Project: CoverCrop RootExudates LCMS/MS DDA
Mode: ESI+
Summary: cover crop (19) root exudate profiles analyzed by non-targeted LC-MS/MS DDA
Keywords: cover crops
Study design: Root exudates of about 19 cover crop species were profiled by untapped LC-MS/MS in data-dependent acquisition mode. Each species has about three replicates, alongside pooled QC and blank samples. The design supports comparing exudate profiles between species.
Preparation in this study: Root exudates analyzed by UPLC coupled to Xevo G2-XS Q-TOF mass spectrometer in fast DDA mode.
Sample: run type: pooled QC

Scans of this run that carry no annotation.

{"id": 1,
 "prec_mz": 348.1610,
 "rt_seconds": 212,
 "peak_mz": [99.1051, 102.0554, 109.0870, 112.1098, 118.0560, 118.0625, 123.0784, 125.0709, 133.0979, 136.0849, 138.0851, 138.0954, 146.0597, 146.0666, 165.0549, 187.0486, 198.1086, 204.9849, 205.0445, 218.1588, 222.1665, 227.1671, 232.1707, 240.0968, 240.1798, 246.1849, 249.0368, 261.1269, 271.1388, 282.1523, 289.2046, 302.1024, 303.1277, 313.1100, 320.0252, 331.1254],
 "i": [663, 728, 500, 435, 630, 445, 489, 413, 478, 445, 511, 1000, 804, 519, 641, 511, 620, 630, 663, 467, 609, 750, 424, 402, 511, 587, 424, 489, 456, 413, 587, 620, 771, 587, 706, 489]}

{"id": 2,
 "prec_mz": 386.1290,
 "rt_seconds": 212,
 "peak_mz": [84.0796, 89.0624, 96.0835, 109.0644, 109.0709, 113.0610, 114.0945, 120.0819, 125.0947, 128.0705, 138.0321, 144.0601, 153.0938, 156.0804, 156.1102, 166.1233, 171.0973, 171.1054, 181.0817, 196.1331, 209.1053, 214.1458, 217.0865, 225.1194, 226.1223, 227.1212, 227.1317, 228.1309, 245.1403, 253.1133, 306.1398, 307.0833, 307.0954, 312.1399, 325.0757, 342.1765],
 "i": [40, 45, 44, 65, 44, 45, 143, 81, 182, 55, 49, 40, 204, 40, 69, 41, 141, 230, 45, 62, 43, 40, 43, 59, 43, 76, 209, 93, 1000, 68, 39, 81, 88, 43, 40, 45]}

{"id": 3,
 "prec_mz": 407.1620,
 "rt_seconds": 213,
 "peak_mz": [108.0619, 132.0751, 167.1282, 262.1539, 263.1346, 281.1505, 282.1367, 288.1126, 303.1751, 347.0850, 347.1975, 349.1847, 350.1886, 363.1644, 364.2232, 365.1085],
 "i": [55, 45, 53, 74, 102, 41, 42, 63, 42, 108, 217, 1000, 86, 118, 68, 77]}

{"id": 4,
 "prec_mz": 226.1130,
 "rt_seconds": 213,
 "peak_mz": [69.0732, 79.0570, 81.0384, 96.0636, 108.0873, 121.0842, 121.0958, 122.0924, 124.0742, 125.0787, 125.0828, 125.0912, 126.0966, 140.0710, 145.0992, 146.1033, 149.0692, 152.0718, 152.1263, 153.0784, 154.0775, 154.0886, 155.0892, 157.9892, 162.1282, 164.0691, 164.0825, 167.0958, 170.1126, 178.0828, 178.0917, 181.0672, 190.1267, 198.0637, 208.1332, 209.1346],
 "i": [21, 20, 22, 13, 33, 17, 14, 18, 108, 16, 32, 52, 23, 17, 14, 42, 17, 646, 16, 324, 36, 113, 28, 13, 14, 141, 27, 23, 14, 26, 38, 42, 24, 16, 1000, 62]}

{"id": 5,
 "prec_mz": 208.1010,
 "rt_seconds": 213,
 "peak_mz": [79.0513, 81.0752, 84.9608, 84.9667, 91.0565, 94.0702, 105.0691, 107.0761, 109.0797, 110.0445, 118.0548, 120.0831, 121.0261, 121.0920, 123.0699, 124.0715, 124.0793, 125.0818, 125.0910, 126.0582, 127.0713, 132.0858, 134.0898, 147.0715, 148.1100, 152.0718, 153.0755, 154.0857, 162.0929, 162.1291, 164.0687, 164.0784, 178.0861, 179.0856, 180.0989, 190.1628],
 "i": [89, 85, 1000, 408, 49, 63, 100, 58, 69, 54, 49, 88, 58, 117, 327, 135, 90, 74, 178, 59, 53, 71, 51, 54, 63, 667, 316, 49, 78, 66, 413, 122, 223, 53, 53, 59]}

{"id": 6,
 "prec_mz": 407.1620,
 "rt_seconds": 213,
 "peak_mz": [187.0546, 242.1633, 261.1252, 275.1137, 281.1421, 305.1643, 347.1918, 347.2063, 349.1857, 350.1852, 363.1658, 365.0910, 369.1206, 389.2174],
 "i": [39, 38, 35, 38, 39, 34, 66, 77, 1000, 131, 58, 38, 56, 44]}

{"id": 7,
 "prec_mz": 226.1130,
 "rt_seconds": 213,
 "peak_mz": [79.0557, 80.0493, 96.0820, 98.9673, 106.0662, 107.0534, 108.0801, 111.0675, 114.0664, 114.0944, 124.0729, 124.0802, 125.0899, 131.0751, 133.0669, 140.0677, 143.0863, 144.0843, 150.0997, 152.0727, 153.0791, 154.0840, 154.0898, 162.0942, 164.0696, 164.0753, 166.0169, 166.0847, 167.0938, 178.0894, 179.0709, 184.1200, 196.0750, 208.1328, 209.0985, 209.1308],
 "i": [34, 71, 55, 42, 37, 42, 34, 39, 30, 44, 111, 152, 43, 32, 32, 33, 34, 43, 39, 662, 402, 208, 75, 53, 163, 72, 52, 31, 38, 93, 33, 33, 35, 1000, 73, 57]}

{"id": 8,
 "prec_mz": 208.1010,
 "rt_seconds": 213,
 "peak_mz": [77.0417, 84.9603, 94.0680, 95.0883, 96.0820, 116.0528, 117.0559, 119.0475, 120.0827, 120.9484, 121.0885, 121.0975, 124.0730, 124.0787, 124.1145, 125.0816, 126.0468, 126.0635, 127.0935, 135.1203, 136.0813, 145.1094, 148.0501, 151.0701, 152.0715, 153.0724, 153.0823, 160.1119, 162.0887, 164.0693, 164.0779, 164.0865, 165.0303, 165.0730, 178.0841, 179.0908],
 "i": [64, 1000, 50, 38, 33, 29, 35, 30, 90, 34, 52, 68, 58, 110, 29, 38, 31, 122, 33, 33, 55, 72, 38, 33, 239, 78, 33, 77, 34, 68, 50, 55, 41, 37, 47, 33]}

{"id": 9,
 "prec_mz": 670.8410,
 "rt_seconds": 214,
 "peak_mz": [86.0970, 129.0735, 129.0998, 130.0486, 130.0865, 209.1305, 246.1876, 256.2035, 296.0892, 316.0623, 316.1183, 345.1360, 345.1684, 358.1389, 373.2603, 374.2578, 385.2114, 399.0441, 400.1764, 434.2323, 451.7434, 452.2451, 454.1853, 459.4235, 491.2240, 509.2506, 530.2397, 551.3060, 566.3065, 580.2805, 610.2908, 612.1037, 613.7648, 628.2227, 653.0985, 653.1774],
 "i": [423, 632, 699, 210, 521, 210, 510, 273, 405, 231, 224, 245, 643, 370, 231, 266, 273, 231, 259, 238, 1000, 387, 322, 266, 315, 587, 224, 475, 489, 231, 252, 231, 315, 322, 231, 336]}

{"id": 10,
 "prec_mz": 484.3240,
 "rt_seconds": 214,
 "peak_mz": [114.0896, 114.0952, 115.0967, 128.0728, 168.0732, 169.0645, 184.0642, 184.0736, 184.0806, 210.1512, 210.1617, 210.1816, 224.1253, 226.1926, 227.1749, 228.0972, 228.1573, 228.1672, 228.1803, 241.1446, 241.1562, 241.1677, 244.1999, 244.2132, 251.1150, 311.1815, 337.2101, 340.2590, 341.2561, 354.2360, 357.2784, 359.0627, 425.2474, 466.2499, 467.3088, 467.3311],
 "i": [703, 216, 84, 134, 65, 65, 59, 105, 167, 220, 188, 86, 115, 122, 592, 63, 140, 120, 118, 88, 242, 66, 78, 216, 72, 185, 81, 1000, 114, 230, 69, 70, 63, 71, 63, 200]}

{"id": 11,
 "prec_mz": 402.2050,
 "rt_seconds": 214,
 "peak_mz": [79.0583, 86.0965, 87.0382, 87.0423, 87.0501, 89.0599, 103.0393, 103.0764, 116.1078, 120.0829, 126.0528, 131.0748, 133.0876, 138.0917, 147.0670, 147.1203, 156.1422, 157.0881, 170.1105, 173.0975, 174.1232, 177.1140, 201.0938, 211.1217, 224.0265, 225.1116, 240.1478, 255.0872, 285.0509, 291.1265, 298.0891, 335.0612, 384.2073, 385.1634, 385.2519, 402.2010],
 "i": [122, 196, 103, 202, 107, 377, 1000, 201, 248, 107, 127, 233, 530, 159, 310, 119, 117, 109, 112, 151, 97, 127, 97, 208, 176, 99, 124, 102, 174, 102, 171, 161, 107, 132, 112, 105]}

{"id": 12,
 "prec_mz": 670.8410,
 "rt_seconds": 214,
 "peak_mz": [167.0577, 229.1031, 241.1668, 256.1570, 261.0999, 271.1876, 300.2084, 347.0711, 370.2451, 371.2166, 373.2687, 378.1690, 386.9041, 411.2240, 426.1899, 427.8207, 444.2743, 450.1409, 451.7354, 452.2387, 455.2680, 468.3387, 489.2854, 508.2153, 514.3962, 528.2259, 538.2079, 544.0973, 552.3264, 566.8124, 587.3251, 605.5788, 634.2402, 635.3831, 650.8174, 653.2619],
 "i": [357, 429, 439, 408, 439, 459, 384, 459, 429, 347, 500, 367, 357, 347, 408, 377, 408, 377, 790, 704, 449, 551, 1000, 632, 429, 388, 347, 347, 357, 398, 612, 459, 388, 347, 388, 765]}
